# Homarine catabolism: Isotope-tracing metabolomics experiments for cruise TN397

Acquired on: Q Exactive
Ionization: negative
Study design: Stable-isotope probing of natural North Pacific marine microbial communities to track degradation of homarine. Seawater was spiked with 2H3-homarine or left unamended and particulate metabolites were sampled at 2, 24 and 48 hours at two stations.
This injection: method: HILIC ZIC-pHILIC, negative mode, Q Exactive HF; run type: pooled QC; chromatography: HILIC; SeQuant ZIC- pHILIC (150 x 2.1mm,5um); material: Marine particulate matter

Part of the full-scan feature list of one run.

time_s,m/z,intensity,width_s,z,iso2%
505,100.985,1.4e5,61,-,-
505,176.904,1.2e5,52,-,-
505,92.033,7.9e4,23,-,-
506,301.889,2.6e5,11,-,-
506,104.024,7.4e4,16,-,-
507,87.019,9.2e4,8,-,-
507,171.138,6.3e4,7,-,-
507,78.931,5.2e4,9,-,-
509,123.984,5.9e4,8,-,-
509,146.035,7.8e4,19,-,-
509,119.061,7.7e4,44,-,-
509,160.062,6.5e4,21,-,-
509,199.170,4.5e4,25,-,-
509,124.028,4.2e4,8,-,-
510,107.037,7.5e4,37,-,-
510,179.057,5.8e4,14,-,-
511,135.056,8.3e4,36,-,-
511,185.083,6.3e4,19,-,-
511,190.073,6.2e4,7,-,-
512,173.083,1.4e5,8,-,-
512,184.062,1.1e5,5,-,-
512,133.040,1.0e5,5,-,-
512,135.030,8.6e4,13,-,-
512,200.094,7.9e4,11,-,-
512,256.236,7.8e4,31,-,-
512,138.030,7.3e4,26,-,-
513,136.040,1.1e5,12,-,-
514,214.081,1.6e5,24,-,-
514,210.059,1.5e5,25,-,-
514,215.074,1.5e5,31,-,-
514,255.882,1.0e5,38,-,-
514,123.019,6.4e4,13,-,-
514,110.024,6.4e4,38,-,-
514,305.680,6.0e4,20,-,-
515,330.862,8.6e4,19,-,-
515,72.008,7.2e4,47,-,-
515,356.876,6.3e4,18,-,-
515,93.019,6.3e4,4,-,-
515,211.913,6.1e4,5,-,-
515,78.966,5.3e4,39,-,-
516,174.067,5.0e4,8,-,-
516,116.034,4.3e4,18,-,-
517,173.046,8.9e4,17,-,-
517,165.078,7.5e4,10,-,-
517,160.051,7.5e4,38,-,-
517,164.046,7.3e4,28,-,-
517,136.991,5.9e4,7,-,-
517,84.027,5.2e4,6,-,-
517,112.039,5.2e4,25,-,-
517,150.030,4.4e4,4,-,-
518,212.132,4.3e4,8,-,-
518,235.122,4.1e4,8,-,-
519,90.970,1.7e5,60,-,-
519,213.074,1.5e5,9,-,-
519,471.944,7.0e4,19,-,-
519,68.024,6.5e4,9,-,-
520,135.970,5.4e4,7,-,-
520,183.067,4.4e4,7,-,-
521,96.976,3.9e5,307,-,-
521,116.071,1.9e5,29,-,-
521,61.004,1.1e5,18,-,-
521,82.960,6.4e4,41,-,-
521,157.012,6.0e4,38,-,-
521,77.969,5.8e4,40,-,-
521,283.638,4.2e4,30,-,-
522,171.139,6.4e4,36,-,-
522,95.060,6.3e4,5,-,-
522,137.046,4.4e4,11,-,-
523,80.011,7.5e4,23,-,-
523,91.039,5.7e4,43,-,-
525,117.091,6.1e4,51,-,-
525,117.019,5.7e4,65,-,-
525,228.070,4.7e4,19,-,-
526,180.052,1.6e5,12,-,-
526,68.024,5.7e4,4,-,-
527,61.001,3.0e5,9,-,-
527,172.957,2.2e5,15,-,-
527,121.029,1.8e5,160,-,-
527,332.860,8.9e4,42,-,-
527,154.947,6.5e4,14,-,-
528,116.928,1.7e5,24,-,-
528,109.051,4.5e4,8,-,-
528,300.010,4.1e4,8,-,-
529,165.019,7.2e4,19,-,-
529,112.014,6.5e4,30,-,-
530,74.993,1.8e5,59,-,-
530,242.078,1.1e5,12,-,-
530,61.027,8.6e4,14,-,-
531,239.106,4.0e4,16,-,-
532,122.035,2.6e5,8,-,-
532,160.097,7.5e4,13,-,-
533,135.030,5.8e4,34,-,-
533,148.062,5.0e4,24,-,-
533,94.040,4.5e4,32,-,-
535,135.067,1.4e5,15,-,-
535,161.046,8.5e4,21,-,-
535,200.094,8.5e4,9,-,-
535,187.062,7.5e4,54,-,-
535,225.089,6.9e4,13,-,-
535,139.050,6.9e4,23,-,-
535,164.082,6.4e4,10,-,-
535,156.056,5.3e4,12,-,-
535,174.067,5.0e4,11,-,-
535,115.050,5.0e4,12,-,-
535,85.040,4.4e4,13,-,-
535,115.029,4.4e4,13,-,-
536,105.045,3.3e5,16,-,-
536,101.023,1.2e5,32,-,-
536,110.043,9.5e4,41,-,-
536,94.029,8.7e4,53,-,-
536,160.062,8.6e4,12,-,-
536,179.057,7.8e4,7,-,-
536,216.089,6.7e4,25,-,-
536,120.019,6.2e4,32,-,-
537,135.970,6.9e4,26,-,-
537,150.030,4.7e4,24,-,-
537,151.039,4.7e4,37,-,-
538,174.078,7.3e4,32,-,-
538,210.078,6.1e4,28,-,-
538,108.039,5.6e4,33,-,-
538,178.062,5.2e4,12,-,-
538,151.062,5.1e4,37,-,-
538,183.067,4.7e4,16,-,-
538,117.045,4.5e4,14,-,-
539,122.035,3.5e5,7,-,-
539,175.062,1.8e5,25,-,-
539,149.046,1.2e5,16,-,-
539,61.027,8.2e4,28,-,-
539,133.015,6.3e4,12,-,-
539,74.961,4.6e4,28,-,-
539,95.060,4.3e4,27,-,-
540,113.035,8.8e4,29,-,-
540,140.046,8.2e4,16,-,-
540,98.035,7.2e4,50,-,-
540,123.019,6.3e4,27,-,-
540,94.004,6.2e4,10,-,-
540,137.046,5.4e4,13,-,-
540,112.039,5.2e4,17,-,-
541,129.055,5.7e4,28,-,-
541,61.007,5.3e4,7,-,-
541,242.104,4.2e4,7,-,-
541,185.949,4.1e4,9,-,-
542,270.112,5.9e4,6,-,-
542,167.836,5.3e4,42,-,-
542,76.987,2.9e5,5,-,-
542,164.046,5.5e4,26,-,-
543,132.953,1.4e5,31,-,-
543,186.018,4.1e4,7,-,-
544,135.894,9.2e4,29,-,-
544,293.176,4.5e4,14,-,-
544,230.952,4.3e4,6,-,-
545,239.140,5.0e4,11,-,-
545,171.831,4.2e4,24,-,-
545,211.912,4.1e4,17,-,-
546,247.061,6.0e4,40,-,-
548,130.956,3.0e5,41,-,-
548,96.921,6.7e4,6,-,-
548,79.956,4.3e4,27,-,-
549,169.834,8.4e4,24,-,-
549,253.093,5.8e4,11,-,-
549,126.903,4.3e4,9,-,-
550,244.083,4.3e5,20,-,-
550,209.934,1.0e5,30,-,-
550,182.930,8.5e4,17,-,-
550,170.996,7.8e4,32,-,-
550,256.060,7.7e4,22,-,-
550,152.002,4.3e4,21,-,-
551,61.017,4.5e5,5,-,-
551,211.931,4.5e4,20,-,-
552,96.921,5.5e4,4,-,-
552,333.020,5.1e4,8,-,-
553,61.017,4.3e5,12,-,-
553,185.022,4.2e4,5,-,-
553,136.891,1.9e5,51,-,-
553,291.067,6.9e4,12,-,-
554,258.099,1.0e5,10,-,-
555,122.035,2.9e5,8,-,-
555,76.987,2.1e5,5,-,-
555,289.070,2.0e5,12,-,-
555,85.028,1.1e5,44,-,-
555,172.028,9.0e4,5,-,-
555,312.909,8.4e4,21,-,-
555,104.024,7.9e4,6,-,-
555,136.877,6.3e4,46,-,-
555,127.050,6.0e4,14,-,-
555,179.057,5.5e4,26,-,-
555,148.062,5.4e4,10,-,-
555,151.062,4.8e4,9,-,-
555,94.004,4.6e4,7,-,-
555,314.906,4.5e4,7,-,-
555,61.043,4.5e4,10,-,-
555,154.062,4.1e4,15,-,-
556,330.919,1.3e5,22,-,-
556,214.081,7.7e4,16,-,-
556,146.055,5.3e4,12,-,-
556,134.864,4.9e4,49,-,-
556,132.899,4.1e4,51,-,-
557,210.932,3.8e5,42,-,-
557,155.910,2.7e5,25,1,86
557,184.927,5.2e4,17,-,-
